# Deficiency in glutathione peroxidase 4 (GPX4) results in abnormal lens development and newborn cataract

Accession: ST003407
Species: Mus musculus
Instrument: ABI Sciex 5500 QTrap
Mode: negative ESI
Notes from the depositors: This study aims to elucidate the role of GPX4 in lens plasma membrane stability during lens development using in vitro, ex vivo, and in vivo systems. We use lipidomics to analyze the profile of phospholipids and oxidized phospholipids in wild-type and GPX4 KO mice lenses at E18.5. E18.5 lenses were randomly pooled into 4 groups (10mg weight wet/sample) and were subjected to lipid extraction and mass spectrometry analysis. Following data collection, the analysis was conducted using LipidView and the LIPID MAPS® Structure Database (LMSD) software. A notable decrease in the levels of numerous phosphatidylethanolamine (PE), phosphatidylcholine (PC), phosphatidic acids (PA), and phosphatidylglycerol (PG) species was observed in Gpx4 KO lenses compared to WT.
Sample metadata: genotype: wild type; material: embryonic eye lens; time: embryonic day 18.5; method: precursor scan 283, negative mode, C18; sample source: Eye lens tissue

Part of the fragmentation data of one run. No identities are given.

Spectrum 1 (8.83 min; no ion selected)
peakList <- data.frame(mz = c(411.33, 431.33, 560.36),
  intensity = c(100, 100, 36))

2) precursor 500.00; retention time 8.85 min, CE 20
peakList <- data.frame(mz = c(243.02, 302.08, 303.97, 308.95, 312.01, 323.95, 326.10, 327.10, 327.85, 335.94, 347.99, 355.97, 385.93, 394.00, 411.89, 418.88, 419.94, 435.90, 439.89, 459.87, 479.95, 499.92),
  intensity = c(100, 11, 19, 13, 11, 14, 16, 29, 9, 21, 12, 26, 9, 21, 26, 17, 24, 17, 37, 19, 55, 85))

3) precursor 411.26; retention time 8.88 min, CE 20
peakList <- data.frame(mz = c(153.12, 219.10, 265.02, 267.01, 286.93, 301.10, 303.00, 304.98, 307.01, 310.96, 314.85, 322.94, 326.96, 330.94, 342.96, 345.02, 350.95, 351.53, 370.99, 390.96, 392.93, 410.93),
  intensity = c(6, 5, 6, 10, 9, 5, 13, 11, 18, 10, 6, 15, 7, 22, 8, 9, 22, 6, 28, 45, 8, 100))

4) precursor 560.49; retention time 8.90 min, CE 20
peakList <- data.frame(mz = c(113.14, 310.99, 322.89, 350.88, 353.06, 356.96, 372.94, 376.95, 380.90, 396.90, 409.00, 416.92, 436.98, 440.91, 457.03, 480.89, 496.86, 500.90, 520.90, 540.86, 560.10, 560.87),
  intensity = c(20, 16, 19, 14, 39, 100, 16, 55, 49, 31, 16, 20, 35, 16, 19, 15, 16, 38, 55, 54, 39, 93))

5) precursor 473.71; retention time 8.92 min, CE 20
peakList <- data.frame(mz = c(170.99, 175.02, 177.06, 194.98, 197.04, 214.16, 302.10, 310.00, 322.08, 328.00, 329.96, 348.96, 349.97, 353.95, 369.96, 371.91, 386.01, 393.94, 394.39, 413.90, 433.91, 453.99),
  intensity = c(49, 27, 22, 31, 48, 25, 41, 33, 25, 24, 56, 50, 83, 32, 69, 46, 34, 39, 39, 100, 98, 65))

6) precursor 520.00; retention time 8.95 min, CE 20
peakList <- data.frame(mz = c(221.03, 243.19, 312.03, 316.00, 329.00, 332.05, 335.94, 346.98, 355.97, 360.03, 373.96, 374.91, 395.94, 400.01, 415.96, 419.94, 459.92, 474.17, 479.92, 499.90, 501.79, 519.91),
  intensity = c(12, 13, 19, 16, 11, 11, 20, 17, 23, 16, 18, 12, 15, 12, 21, 30, 35, 15, 35, 38, 23, 100))

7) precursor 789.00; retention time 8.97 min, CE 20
peakList <- data.frame(mz = c(319.04, 356.99, 419.14, 420.20, 437.14, 466.92, 496.89, 520.89, 524.95, 536.95, 545.00, 564.91, 580.91, 584.90, 588.91, 606.90, 624.90, 668.88, 688.86, 748.83, 768.81, 788.84),
  intensity = c(34, 39, 38, 30, 28, 37, 28, 51, 31, 57, 44, 43, 25, 50, 26, 28, 34, 35, 26, 37, 33, 100))

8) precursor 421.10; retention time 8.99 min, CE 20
peakList <- data.frame(mz = c(113.01, 229.02, 253.06, 266.96, 276.99, 295.00, 298.94, 301.00, 313.01, 316.99, 318.95, 321.02, 330.92, 336.97, 340.97, 352.96, 356.91, 360.99, 374.89, 380.96, 400.93, 420.93),
  intensity = c(5, 5, 8, 7, 5, 5, 7, 13, 8, 36, 6, 18, 6, 8, 48, 24, 7, 28, 6, 30, 24, 100))

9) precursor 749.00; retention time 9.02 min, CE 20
peakList <- data.frame(mz = c(372.98, 376.96, 378.89, 440.90, 452.93, 471.98, 484.93, 486.91, 504.90, 524.92, 534.96, 544.96, 560.90, 562.92, 580.92, 584.90, 648.84, 664.91, 688.87, 713.20, 728.85, 748.83),
  intensity = c(6, 6, 6, 6, 7, 5, 7, 5, 8, 5, 8, 7, 6, 5, 7, 5, 6, 6, 8, 100, 6, 18))

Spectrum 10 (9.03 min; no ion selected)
peakList <- data.frame(mz = c(404.00, 464.29, 474.40, 479.15, 625.50),
  intensity = c(29, 100, 86, 36, 14))

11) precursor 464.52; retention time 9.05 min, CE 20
peakList <- data.frame(mz = c(187.01, 291.15, 300.96, 317.09, 318.99, 321.00, 323.05, 333.05, 338.94, 340.97, 342.98, 344.99, 356.98, 359.01, 360.90, 364.97, 376.89, 384.99, 404.94, 424.91, 444.92, 464.91),
  intensity = c(11, 9, 49, 9, 10, 25, 10, 9, 14, 42, 14, 11, 12, 11, 12, 18, 12, 17, 22, 28, 32, 100))

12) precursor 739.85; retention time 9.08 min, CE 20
peakList <- data.frame(mz = c(113.05, 340.95, 361.06, 367.98, 398.02, 407.89, 447.83, 455.92, 472.00, 509.92, 519.86, 533.89, 535.87, 575.90, 599.84, 615.85, 639.87, 659.91, 679.84, 699.91, 719.87, 739.88),
  intensity = c(30, 42, 24, 38, 25, 30, 25, 28, 49, 30, 28, 30, 35, 34, 28, 28, 50, 61, 41, 62, 34, 100))

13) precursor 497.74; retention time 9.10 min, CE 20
peakList <- data.frame(mz = c(299.04, 308.00, 314.01, 316.95, 324.10, 325.14, 328.00, 333.20, 334.07, 346.05, 353.90, 359.95, 371.99, 373.97, 418.02, 437.95, 457.89, 476.96, 477.85, 479.93, 497.37, 497.98),
  intensity = c(15, 27, 18, 9, 9, 80, 13, 20, 18, 10, 25, 17, 20, 20, 14, 23, 36, 10, 35, 13, 16, 100))

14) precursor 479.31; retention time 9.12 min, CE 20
peakList <- data.frame(mz = c(231.04, 290.96, 298.93, 303.00, 307.00, 315.00, 316.96, 322.92, 327.09, 330.91, 332.95, 334.94, 354.97, 359.02, 370.94, 374.91, 398.93, 405.16, 418.92, 438.89, 458.90, 479.31),
  intensity = c(23, 24, 21, 24, 42, 100, 48, 24, 23, 24, 33, 86, 61, 61, 34, 54, 62, 63, 73, 53, 60, 70))

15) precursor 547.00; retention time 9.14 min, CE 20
peakList <- data.frame(mz = c(303.00, 314.99, 318.98, 322.96, 334.95, 343.00, 350.97, 356.93, 362.98, 380.94, 382.90, 398.93, 402.91, 407.04, 422.90, 426.89, 446.95, 466.88, 486.93, 506.92, 526.93, 546.89),
  intensity = c(22, 26, 22, 27, 31, 35, 20, 19, 55, 21, 42, 19, 50, 27, 23, 43, 31, 33, 47, 64, 47, 100))

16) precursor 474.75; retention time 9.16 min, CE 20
peakList <- data.frame(mz = c(300.97, 304.97, 306.98, 310.94, 314.97, 330.96, 338.99, 346.96, 350.95, 354.92, 366.91, 367.23, 368.99, 370.98, 374.95, 383.04, 394.95, 414.90, 434.92, 454.89, 456.90, 474.90),
  intensity = c(8, 10, 10, 13, 15, 15, 9, 10, 13, 14, 7, 9, 10, 12, 19, 8, 21, 33, 26, 39, 13, 100))

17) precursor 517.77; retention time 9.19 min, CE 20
peakList <- data.frame(mz = c(172.10, 281.07, 313.96, 327.92, 329.96, 334.04, 335.92, 354.02, 373.95, 377.90, 389.94, 391.95, 393.94, 397.92, 418.00, 435.81, 437.87, 457.89, 473.40, 477.87, 497.92, 517.94),
  intensity = c(16, 12, 20, 9, 12, 10, 9, 21, 25, 12, 18, 19, 20, 26, 9, 13, 28, 52, 11, 29, 27, 100))

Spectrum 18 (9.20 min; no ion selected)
peakList <- data.frame(mz = c(466.50, 476.43, 609.58, 835.57),
  intensity = c(100, 62, 56, 62))

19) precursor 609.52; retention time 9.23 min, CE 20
peakList <- data.frame(mz = c(313.00, 333.03, 348.01, 351.02, 364.00, 364.98, 365.91, 367.11, 376.99, 398.02, 404.89, 405.85, 421.77, 435.12, 436.14, 484.93, 528.84, 549.86, 563.60, 569.90, 588.89, 609.36),
  intensity = c(25, 41, 26, 22, 37, 22, 21, 32, 34, 22, 38, 24, 27, 32, 23, 23, 22, 31, 22, 27, 22, 100))

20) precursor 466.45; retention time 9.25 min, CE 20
peakList <- data.frame(mz = c(170.95, 199.00, 293.04, 298.97, 303.03, 310.97, 320.96, 322.96, 342.95, 346.94, 348.99, 352.76, 354.94, 360.08, 362.98, 366.95, 380.92, 386.93, 406.95, 426.93, 446.90, 466.25),
  intensity = c(20, 20, 18, 53, 71, 20, 32, 93, 76, 32, 20, 18, 45, 29, 91, 50, 23, 49, 78, 100, 77, 24))

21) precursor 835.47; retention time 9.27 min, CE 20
peakList <- data.frame(mz = c(365.01, 367.14, 383.92, 396.95, 404.89, 425.98, 452.87, 475.98, 481.00, 530.99, 548.86, 570.94, 575.93, 578.90, 581.90, 611.03, 656.10, 713.29, 715.90, 794.80, 815.95, 835.21),
  intensity = c(12, 20, 12, 25, 12, 15, 12, 45, 45, 15, 30, 25, 15, 30, 45, 15, 30, 20, 52, 45, 30, 100))

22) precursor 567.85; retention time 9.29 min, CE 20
peakList <- data.frame(mz = c(271.96, 319.99, 331.03, 339.87, 354.96, 356.00, 363.88, 381.91, 383.97, 391.94, 403.99, 407.95, 410.94, 416.86, 423.88, 487.88, 507.90, 508.09, 528.05, 547.96, 567.46, 567.92),
  intensity = c(16, 11, 13, 9, 9, 32, 14, 11, 36, 16, 29, 26, 9, 13, 10, 16, 17, 17, 15, 24, 35, 100))

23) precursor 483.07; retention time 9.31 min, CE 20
peakList <- data.frame(mz = c(154.95, 298.98, 315.01, 318.95, 331.00, 338.94, 350.94, 358.99, 376.92, 380.23, 381.21, 395.18, 398.96, 402.95, 418.92, 422.22, 422.93, 437.24, 437.68, 442.89, 462.87, 482.87),
  intensity = c(4, 5, 3, 5, 3, 13, 4, 4, 4, 5, 87, 3, 3, 7, 9, 5, 10, 100, 3, 4, 3, 16))

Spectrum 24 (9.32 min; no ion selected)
peakList <- data.frame(mz = c(421.48, 463.12, 490.50, 510.29, 567.67, 613.76, 689.80, 850.86, 863.75),
  intensity = c(100, 79, 17, 54, 67, 29, 33, 46, 67))

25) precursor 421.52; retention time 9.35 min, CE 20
peakList <- data.frame(mz = c(215.24, 224.91, 247.02, 283.25, 283.79, 297.97, 313.95, 316.96, 318.02, 320.96, 322.00, 323.08, 341.04, 341.98, 360.94, 361.90, 362.10, 380.94, 381.92, 401.94, 403.14, 421.24),
  intensity = c(1, 1, 2, 47, 2, 2, 1, 2, 2, 1, 4, 1, 2, 6, 4, 2, 1, 3, 2, 4, 2, 100))

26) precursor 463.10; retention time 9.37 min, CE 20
peakList <- data.frame(mz = c(271.05, 283.25, 298.99, 310.97, 317.02, 319.00, 323.03, 331.06, 336.93, 338.96, 342.94, 353.01, 354.94, 356.93, 358.99, 362.94, 378.91, 382.96, 402.91, 422.90, 442.93, 462.92),
  intensity = c(11, 81, 35, 11, 17, 53, 24, 17, 13, 30, 26, 11, 14, 14, 22, 15, 20, 26, 47, 32, 31, 100))

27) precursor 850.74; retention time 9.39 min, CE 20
peakList <- data.frame(mz = c(325.08, 338.99, 340.95, 370.95, 372.89, 402.90, 442.83, 486.94, 492.83, 501.98, 514.95, 528.91, 538.89, 576.90, 586.88, 622.84, 626.85, 648.89, 666.87, 686.87, 690.82, 850.78),
  intensity = c(45, 38, 77, 79, 51, 70, 47, 51, 34, 38, 60, 36, 60, 57, 100, 53, 77, 55, 85, 70, 81, 68))

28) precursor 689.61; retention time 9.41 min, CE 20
peakList <- data.frame(mz = c(281.27, 283.27, 348.95, 352.90, 364.00, 388.01, 426.86, 439.88, 441.94, 463.88, 465.95, 473.21, 474.17, 503.83, 505.98, 525.87, 559.84, 589.81, 649.99, 671.91, 689.53, 689.83),
  intensity = c(10, 51, 71, 42, 10, 14, 8, 7, 12, 8, 17, 38, 100, 12, 27, 25, 10, 25, 19, 12, 8, 29))

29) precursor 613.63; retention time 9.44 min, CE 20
peakList <- data.frame(mz = c(133.16, 316.96, 336.92, 340.05, 350.17, 369.95, 381.10, 387.96, 405.95, 410.00, 418.04, 428.94, 429.99, 441.91, 469.99, 502.83, 533.86, 553.93, 573.93, 593.89, 613.34, 613.88),
  intensity = c(58, 50, 33, 21, 58, 18, 19, 19, 20, 28, 21, 18, 21, 18, 26, 19, 18, 32, 31, 32, 42, 100))

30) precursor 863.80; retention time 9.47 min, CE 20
peakList <- data.frame(mz = c(141.10, 145.05, 305.15, 346.98, 377.95, 402.94, 474.15, 480.06, 510.90, 517.89, 526.90, 531.99, 561.80, 617.90, 619.90, 621.89, 743.84, 763.80, 783.80, 803.85, 843.84, 863.78),
  intensity = c(38, 88, 38, 29, 31, 29, 44, 31, 56, 98, 33, 33, 38, 69, 46, 31, 29, 44, 48, 44, 38, 100))
